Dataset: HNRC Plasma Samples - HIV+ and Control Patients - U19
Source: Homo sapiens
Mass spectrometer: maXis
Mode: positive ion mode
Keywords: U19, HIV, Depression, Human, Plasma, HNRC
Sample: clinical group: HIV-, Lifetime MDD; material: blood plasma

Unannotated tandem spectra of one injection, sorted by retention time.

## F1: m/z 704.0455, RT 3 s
**very strong [above 60% of base peak]** 644.0092
**medium [5-25%]** 84.0793	602.0305	643.9497	645.0140
**weak [below 5%]** 637.9726	646.0135

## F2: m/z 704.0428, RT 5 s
**very strong [above 60% of base peak]** 644.0092
**medium [5-25%]** 602.0176	645.0143
**weak [below 5%]** 603.0206	622.0461

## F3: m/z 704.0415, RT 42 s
**very strong [above 60% of base peak]** 644.0085
**medium [5-25%]** 84.0802	602.0176	622.0268	645.0188
**weak [below 5%]** 84.9604	540.8491

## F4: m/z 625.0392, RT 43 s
**very strong [above 60% of base peak]** 622.0291
**medium [5-25%]** 540.0064	623.0314
**weak [below 5%]** 331.9543	351.9606	393.9711	413.9771	415.9729	455.9883	475.9954	477.9897	541.0084	558.0168

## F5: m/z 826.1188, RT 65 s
**very strong [above 60% of base peak]** 622.0289
**strong [25-60%]** 188.0705
**medium [5-25%]** 205.0976	623.0306
**weak [below 5%]** 146.0579	189.0718	206.1010	249.0574	624.0343

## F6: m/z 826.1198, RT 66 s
**very strong [above 60% of base peak]** 622.0286
**strong [25-60%]** 188.0710
**medium [5-25%]** 205.0981	623.0312
**weak [below 5%]** 146.0628	189.0724	206.1006	209.0781	249.0613	415.9739	624.0248

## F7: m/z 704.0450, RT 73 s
**very strong [above 60% of base peak]** 644.0122
**medium [5-25%]** 602.0245	622.0311	645.0101	646.0205

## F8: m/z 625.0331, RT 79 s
**very strong [above 60% of base peak]** 622.0286
**medium [5-25%]** 540.0060	623.0319
**weak [below 5%]** 331.9550	393.9711	413.9789	415.9727	455.9881	475.9954	477.9901	541.0107	558.0179

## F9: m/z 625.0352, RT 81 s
**very strong [above 60% of base peak]** 622.0286
**medium [5-25%]** 540.0054	623.0312
**weak [below 5%]** 331.9547	393.9707	413.9788	415.9731	455.9887	475.9951	477.9896	541.0117	558.0164

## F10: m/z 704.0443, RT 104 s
**very strong [above 60% of base peak]** 644.0085
**medium [5-25%]** 84.0809	602.0254	645.0117
**weak [below 5%]** 622.0070

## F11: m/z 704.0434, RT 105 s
**very strong [above 60% of base peak]** 644.0097
**medium [5-25%]** 602.0272	603.0294	622.0293	645.0178

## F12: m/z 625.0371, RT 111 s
**very strong [above 60% of base peak]** 622.0291
**medium [5-25%]** 540.0060	623.0323
**weak [below 5%]** 331.9556	351.9621	393.9720	413.9792	415.9727	455.9872	475.9936	477.9908	541.0076	558.0175

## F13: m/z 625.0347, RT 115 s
**very strong [above 60% of base peak]** 622.0290
**medium [5-25%]** 540.0069	623.0320
**weak [below 5%]** 331.9554	351.9608	393.9717	413.9782	415.9747	455.9884	475.9951	477.9883	541.0085	558.0172

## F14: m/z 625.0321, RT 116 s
**very strong [above 60% of base peak]** 622.0289
**medium [5-25%]** 540.0061	623.0325
**weak [below 5%]** 331.9550	393.9721	413.9775	415.9721	455.9886	475.9957	477.9904	541.0074	558.0175

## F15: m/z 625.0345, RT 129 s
**very strong [above 60% of base peak]** 622.0289
**medium [5-25%]** 540.0067	623.0316
**weak [below 5%]** 289.9453	331.9551	351.9608	393.9717	413.9783	415.9732	455.9885	475.9944	477.9897	541.0097	558.0164

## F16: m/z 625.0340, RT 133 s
**very strong [above 60% of base peak]** 622.0287
**medium [5-25%]** 540.0055	623.0319
**weak [below 5%]** 331.9546	393.9716	413.9760	415.9729	455.9872	475.9941	477.9898	541.0089	558.0162

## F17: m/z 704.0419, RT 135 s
**very strong [above 60% of base peak]** 644.0079
**medium [5-25%]** 602.0196	645.0098
**weak [below 5%]** 685.9647

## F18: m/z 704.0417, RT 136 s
**very strong [above 60% of base peak]** 644.0105
**medium [5-25%]** 602.0197	645.0057
**weak [below 5%]** 622.0322	646.0102	685.9761

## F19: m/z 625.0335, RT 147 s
**very strong [above 60% of base peak]** 622.0285
**medium [5-25%]** 540.0068	623.0316
**weak [below 5%]** 331.9548	393.9714	413.9770	415.9746	455.9879	475.9946	477.9895	541.0084	558.0172

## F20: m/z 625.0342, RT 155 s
**very strong [above 60% of base peak]** 622.0288
**medium [5-25%]** 540.0067	623.0315
**weak [below 5%]** 331.9550	393.9721	413.9772	415.9736	455.9875	475.9945	477.9894	541.0104	558.0172

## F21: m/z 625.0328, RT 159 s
**very strong [above 60% of base peak]** 622.0289
**medium [5-25%]** 540.0070	623.0317
**weak [below 5%]** 331.9540	393.9730	413.9773	415.9743	455.9883	475.9946	477.9907	541.0086	558.0175

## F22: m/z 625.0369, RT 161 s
**very strong [above 60% of base peak]** 622.0291
**medium [5-25%]** 540.0071	623.0322
**weak [below 5%]** 331.9543	393.9718	413.9788	415.9733	455.9878	475.9947	477.9904	541.0096	558.0178

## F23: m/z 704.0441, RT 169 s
**very strong [above 60% of base peak]** 644.0109
**medium [5-25%]** 602.0233	645.0141
**weak [below 5%]** 455.3381	622.0216

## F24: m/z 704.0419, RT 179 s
**very strong [above 60% of base peak]** 644.0103
**medium [5-25%]** 83.0602	602.0192	645.0129

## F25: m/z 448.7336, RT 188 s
**very strong [above 60% of base peak]** 225.0993	296.1360
**strong [25-60%]** 409.2232
**medium [5-25%]** 84.0425	86.0954	101.0753	110.0733	133.0606	167.0984	179.0930	208.0712	209.1062	226.1020	297.1372

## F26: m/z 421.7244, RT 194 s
**very strong [above 60% of base peak]** 110.0713	223.1553	251.1506	290.1618
**strong [25-60%]** 178.1357	308.1726
**medium [5-25%]** 136.0764	138.0676	206.1280	224.1580	252.1551	291.1653	309.1754	393.2609

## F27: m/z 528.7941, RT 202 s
**very strong [above 60% of base peak]** 364.2137	528.7949
**strong [25-60%]** 187.1459	364.7139
**medium [5-25%]** 70.0640	143.1176	175.1187	199.1096	215.1368	227.1037	345.2260	355.7004	365.2155	507.2777

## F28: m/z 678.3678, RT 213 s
**very strong [above 60% of base peak]** 173.1294
**strong [25-60%]** 201.1230	642.3553
**medium [5-25%]** 128.1068	174.1299	175.1198	240.1363	258.1458	327.1672	432.2226	440.2540	458.2603	622.0269	643.3586

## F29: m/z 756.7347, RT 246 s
**very strong [above 60% of base peak]** 173.1289
**strong [25-60%]** 201.1218
**medium [5-25%]** 128.1104	174.1281	240.1390	244.1183	258.1505	315.1628	327.1641	440.2515	511.2936

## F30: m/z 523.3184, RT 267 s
**very strong [above 60% of base peak]** 169.1345	197.1291	199.1809
**strong [25-60%]** 86.0955	130.0866	147.1132	294.1840	310.2166	381.2126	410.2324
**medium [5-25%]** 70.0639	129.1015	243.1348	410.7366

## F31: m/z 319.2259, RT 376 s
**very strong [above 60% of base peak]** 138.9949	233.0372
**strong [25-60%]** 121.0278	140.9910	235.0344
**medium [5-25%]** 140.0009	234.0417
**weak [below 5%]** 105.0727	141.9958	236.0363

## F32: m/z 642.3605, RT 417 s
**very strong [above 60% of base peak]** 339.2909
**strong [25-60%]** 188.0907	558.3201
**medium [5-25%]** 122.0611	140.0688	152.0661	170.0864	206.0994	220.0403	340.2914	540.3157	559.3372	588.3250
**weak [below 5%]** 189.0922

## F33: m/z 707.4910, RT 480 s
**very strong [above 60% of base peak]** 707.4916
**weak [below 5%]** 644.0065

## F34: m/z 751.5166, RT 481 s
**very strong [above 60% of base peak]** 751.5165
**weak [below 5%]** 80.9479	109.1014	491.3674	493.3869

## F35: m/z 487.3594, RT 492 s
**very strong [above 60% of base peak]** 487.3580
**medium [5-25%]** 485.3206
**weak [below 5%]** 197.1374	263.2395

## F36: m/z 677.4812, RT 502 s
**very strong [above 60% of base peak]** 677.4815
**weak [below 5%]** 677.3314

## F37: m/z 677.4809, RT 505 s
**very strong [above 60% of base peak]** 677.4828
**strong [25-60%]** 353.2644
**medium [5-25%]** 350.2581	350.7595	387.2440	675.5103
**weak [below 5%]** 675.3773

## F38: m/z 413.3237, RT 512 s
**very strong [above 60% of base peak]** 413.3241
**medium [5-25%]** 337.2069
**weak [below 5%]** 319.1935

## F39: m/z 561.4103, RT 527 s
**very strong [above 60% of base peak]** 561.4152
**strong [25-60%]** 559.3937
**medium [5-25%]** 267.1191	339.2496	523.3382

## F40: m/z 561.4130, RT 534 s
**very strong [above 60% of base peak]** 561.4137
**strong [25-60%]** 559.1295
**medium [5-25%]** 559.4108
**weak [below 5%]** 337.2363	529.3202	559.3457

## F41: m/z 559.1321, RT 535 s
**very strong [above 60% of base peak]** 559.1317
**medium [5-25%]** 301.0608	357.0697
**weak [below 5%]** 223.0652	224.0637	225.0566	226.0453	227.0389	285.0094	299.0612	300.0609	339.2486	355.0715	356.0730

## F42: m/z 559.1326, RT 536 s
**very strong [above 60% of base peak]** 559.1307
**medium [5-25%]** 300.0643	357.0738
**weak [below 5%]** 225.0677	226.0435	227.0396	281.1730	285.0128	299.0608	301.0574	355.0696	356.0691	358.0695	557.3721

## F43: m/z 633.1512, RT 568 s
**very strong [above 60% of base peak]** 633.1506
**medium [5-25%]** 223.0661	299.0601	355.0679	356.0715	357.0677	358.0724
**weak [below 5%]** 225.0472	266.9998	268.9986	283.0512	359.0288	361.0289	373.1032

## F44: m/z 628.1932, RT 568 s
**very strong [above 60% of base peak]** 355.0710
**strong [25-60%]** 223.0647	285.0107	299.0633	356.0704
**medium [5-25%]** 225.0438	266.9995	281.0524	300.0632	341.0168	357.0706	359.0269	371.1007	429.0853

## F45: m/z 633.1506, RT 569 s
**very strong [above 60% of base peak]** 633.1492
**medium [5-25%]** 223.0642	355.0722	356.0743	357.0682
**weak [below 5%]** 224.0652	225.0607	267.0001	285.0120	287.0099	299.0682	301.0634	358.0700	373.1010

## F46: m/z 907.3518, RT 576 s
**very strong [above 60% of base peak]** 907.3514
**weak [below 5%]** 283.0238	515.1934	768.2912	886.3741

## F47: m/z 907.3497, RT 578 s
**very strong [above 60% of base peak]** 907.3495
**weak [below 5%]** 886.3727	887.3846

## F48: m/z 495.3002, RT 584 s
**very strong [above 60% of base peak]** 495.3005
**weak [below 5%]** 184.8891

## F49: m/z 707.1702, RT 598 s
**very strong [above 60% of base peak]** 707.1685
**medium [5-25%]** 299.0633	355.0720	356.0687	357.0677
**weak [below 5%]** 223.0652	224.0630	300.0649	301.0584	358.0677	359.0302	360.0325	361.0320	431.0899

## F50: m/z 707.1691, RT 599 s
**very strong [above 60% of base peak]** 707.1684
**medium [5-25%]** 223.0646	355.0692	356.0711	357.0717
**weak [below 5%]** 224.0634	285.0121	299.0646	301.0624	358.0688	359.0312	361.0230	429.0937	431.0864

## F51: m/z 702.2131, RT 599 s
**very strong [above 60% of base peak]** 355.0703
**strong [25-60%]** 223.0641	285.0108	299.0630	356.0705	359.0302	429.0898
**medium [5-25%]** 281.0505	300.0610	341.0207	357.0687	360.0297	361.0280	371.1021

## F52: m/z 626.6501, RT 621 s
**very strong [above 60% of base peak]** 623.0328	624.0339
**medium [5-25%]** 190.9028	245.9339	291.9399	456.9861	477.9917	479.0028	540.0082	541.0078	542.0051	558.0104	559.0161	625.0383

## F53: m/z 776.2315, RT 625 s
**very strong [above 60% of base peak]** 355.0706
**strong [25-60%]** 223.0638	299.0628	356.0701	359.0289	371.1039	429.0907
**medium [5-25%]** 225.0474	281.0524	285.0093	297.0823	300.0647	357.0677	372.1047

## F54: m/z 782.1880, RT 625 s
**very strong [above 60% of base peak]** 782.1901
**medium [5-25%]** 225.0600	299.0652	301.0611	355.0675	356.0689	357.0687	358.0668
**weak [below 5%]** 149.0457	285.0076	287.0096	300.0596	343.0206	371.0984

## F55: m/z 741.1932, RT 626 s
**very strong [above 60% of base peak]** 299.0638
**strong [25-60%]** 149.0452	167.0560	239.0950	281.0545	300.0606	359.0298	415.0363
**medium [5-25%]** 73.0466	225.0417	301.0591	344.9766	355.0692	360.0300

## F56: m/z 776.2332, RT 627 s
**very strong [above 60% of base peak]** 355.0710
**strong [25-60%]** 223.0640	299.0629	356.0721	359.0301	371.1010
**medium [5-25%]** 281.0526	285.0119	297.0849	341.0168	357.0693	361.0261	372.1027	429.0898

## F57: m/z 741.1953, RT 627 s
**very strong [above 60% of base peak]** 299.0629	359.0291
**strong [25-60%]** 149.0446	167.0551	221.0849	225.0439	281.0524	300.0623	341.0168
**medium [5-25%]** 239.0945	301.0606	355.0708	360.0298	415.0388

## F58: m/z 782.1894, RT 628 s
**very strong [above 60% of base peak]** 782.1877
**medium [5-25%]** 190.9012	225.0680	281.0554	284.8119	299.0623	300.0620	301.0641	356.0726	357.0662	358.0645	361.0328	374.1012	431.0924

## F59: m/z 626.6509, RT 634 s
**very strong [above 60% of base peak]** 623.0322	624.0325
**medium [5-25%]** 190.9035	331.9586	355.0734	476.9959	541.0045	542.0101	559.0249	622.0358	625.0391
**weak [below 5%]** 393.9675	477.9925	540.0162

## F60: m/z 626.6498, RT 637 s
**very strong [above 60% of base peak]** 623.0308	624.0316
**medium [5-25%]** 190.9020	355.0648	477.9909	478.9966	540.0074	541.0085	542.0131	625.0344
**weak [below 5%]** 124.0862	223.0652	393.9716	394.9757

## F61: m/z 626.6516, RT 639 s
**very strong [above 60% of base peak]** 623.0320	624.0340
**medium [5-25%]** 355.0698	393.9748	477.9898	541.0064	542.0130	559.0173	625.0319
**weak [below 5%]** 289.9435	290.9307	456.9892	478.9938	479.9923

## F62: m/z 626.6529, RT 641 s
**very strong [above 60% of base peak]** 623.0330	624.0328
**medium [5-25%]** 285.0085	355.0714	477.9936	478.9941	541.0049	542.0193	622.0286	625.0338
**weak [below 5%]** 223.0627	299.0673	415.9720	455.9931

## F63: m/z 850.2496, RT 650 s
**very strong [above 60% of base peak]** 355.0706
**strong [25-60%]** 223.0658	299.0628	356.0713	359.0284	371.1025	429.0901
**medium [5-25%]** 281.0519	285.0096	341.0195	357.0671	360.0302	373.0954	445.1188

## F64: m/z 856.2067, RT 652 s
**very strong [above 60% of base peak]** 355.0702	356.0721	357.0694	856.2072
**strong [25-60%]** 299.0651	358.0686	359.0315	360.0322	361.0299	373.0984
**medium [5-25%]** 300.0625	301.0585	371.1027	431.0878

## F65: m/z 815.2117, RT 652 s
**very strong [above 60% of base peak]** 355.0697
**strong [25-60%]** 239.0927	299.0624	356.0694
**medium [5-25%]** 149.0459	167.0555	225.0462	281.0534	285.0122	300.0645	357.0634	358.0721	359.0262	415.0397

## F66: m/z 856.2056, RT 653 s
**very strong [above 60% of base peak]** 355.0717	356.0691	357.0675	856.2082
**strong [25-60%]** 285.0125	299.0654	300.0600	358.0683	359.0283	361.0288
**medium [5-25%]** 360.0315	373.0973	374.0912	431.0837

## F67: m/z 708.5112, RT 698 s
**very strong [above 60% of base peak]** 495.2664	551.3329	607.3887	663.4531
**strong [25-60%]** 496.2742	552.3322	608.3956	664.4562
**medium [5-25%]** 80.9462	205.0430	439.2066	440.2086	553.3351	609.3959

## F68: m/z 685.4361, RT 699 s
**very strong [above 60% of base peak]** 685.4365

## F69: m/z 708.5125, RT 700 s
**very strong [above 60% of base peak]** 495.2655	551.3276	607.3897	663.4529
**strong [25-60%]** 552.3329	608.3932	664.4565
**medium [5-25%]** 209.0793	439.2036	440.2083	496.2701	553.3333	609.3964	665.4684

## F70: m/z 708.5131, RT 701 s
**very strong [above 60% of base peak]** 495.2663	551.3289	607.3911	663.4554
**strong [25-60%]** 552.3353	608.3942	664.4599
**medium [5-25%]** 439.2043	496.2719	553.3342	609.3979	665.4641
**weak [below 5%]** 497.2715	708.5101

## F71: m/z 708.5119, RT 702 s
**very strong [above 60% of base peak]** 495.2670	551.3287	607.3908	663.4511
**strong [25-60%]** 496.2742	552.3324	608.3934	664.4598
**medium [5-25%]** 383.1427	439.2055	497.2701	553.3371	609.3932	665.4734

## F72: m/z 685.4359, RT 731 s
**very strong [above 60% of base peak]** 685.4349
**medium [5-25%]** 158.9641
**weak [below 5%]** 90.9746	162.9963	175.0358	683.6205

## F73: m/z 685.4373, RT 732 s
**very strong [above 60% of base peak]** 685.4370
**medium [5-25%]** 90.9746	156.9847	158.9654	176.0674	216.9206	226.9516
**weak [below 5%]** 148.9791	175.0361	216.9740	601.9572

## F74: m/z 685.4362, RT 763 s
**very strong [above 60% of base peak]** 685.4376
**medium [5-25%]** 90.9742	137.0588	158.9651	175.0346	181.0867	216.9245	226.9519	683.6206

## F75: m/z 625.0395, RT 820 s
**very strong [above 60% of base peak]** 622.0288
**medium [5-25%]** 540.0068	623.0322
**weak [below 5%]** 331.9550	351.9604	393.9721	413.9790	415.9732	455.9886	475.9950	477.9897	541.0068	558.0181

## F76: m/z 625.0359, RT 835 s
**very strong [above 60% of base peak]** 622.0287
**medium [5-25%]** 540.0065	623.0320
**weak [below 5%]** 331.9560	393.9715	413.9780	415.9736	455.9890	475.9956	477.9906	541.0092	558.0181

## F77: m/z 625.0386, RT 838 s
**very strong [above 60% of base peak]** 622.0288
**medium [5-25%]** 540.0062	623.0316
**weak [below 5%]** 331.9548	351.9608	393.9716	413.9775	415.9742	455.9887	475.9948	477.9906	541.0106	558.0173

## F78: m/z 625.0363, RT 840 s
**very strong [above 60% of base peak]** 622.0286
**medium [5-25%]** 540.0068	623.0316
**weak [below 5%]** 331.9555	393.9729	413.9777	415.9739	455.9889	475.9931	477.9889	541.0083	558.0184
